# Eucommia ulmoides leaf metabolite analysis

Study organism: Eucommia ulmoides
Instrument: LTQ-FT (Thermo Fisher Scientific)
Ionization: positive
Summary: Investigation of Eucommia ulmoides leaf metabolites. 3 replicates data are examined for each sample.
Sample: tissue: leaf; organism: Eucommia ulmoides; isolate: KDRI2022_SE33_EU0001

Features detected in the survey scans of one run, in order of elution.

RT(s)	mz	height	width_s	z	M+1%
1997	492.244	4.0e4	12	1	20
1997	475.218	3.8e4	9	-	-
1997	533.200	3.8e4	11	-	-
1997	497.200	3.4e4	11	-	-
1997	463.245	2.4e4	6	-	-
1997	271.189	2.3e4	17	1	24
1997	493.207	1.9e4	8	-	-
1997	528.244	1.3e4	8	-	-
2004	497.177	2.6e4	11	-	-
2004	811.403	1.5e4	55	2	61
2006	1157.406	2.6e4	17	1	63
2006	1152.451	2.5e4	21	1	69
2006	587.189	2.2e4	21	2	65
2006	311.995	1.5e4	29	-	-
2008	538.229	2.3e4	11	-	-
2008	503.192	2.1e4	13	-	-
2008	1125.686	1.4e4	76	-	-
2010	568.239	7.6e4	13	1	29
2010	573.172	1.5e4	13	-	-
2012	380.032	6.2e4	29	-	-
2012	609.272	3.3e4	70	-	-
2012	729.263	3.2e4	11	1	33
2012	729.241	3.1e4	13	1	46
2012	764.274	2.4e4	11	1	42
2012	810.874	2.3e4	52	2	52
2012	764.299	2.2e4	13	-	-
2012	769.229	2.1e4	9	1	34
2012	769.254	2.0e4	17	1	39
2012	611.288	1.7e4	51	-	-
2012	640.318	1.5e4	9	-	-
2012	1119.726	1.4e4	22	-	-
2014	476.213	5.0e4	13	1	18
2014	811.420	4.4e4	54	1	10
2014	481.168	4.1e4	13	1	17
2014	307.081	3.0e4	13	-	-
2014	271.188	2.4e4	28	-	-
2014	236.184	1.6e4	11	-	-
2017	379.039	2.5e4	21	-	-
2017	561.158	2.3e4	9	-	-
2017	556.203	2.3e4	11	-	-
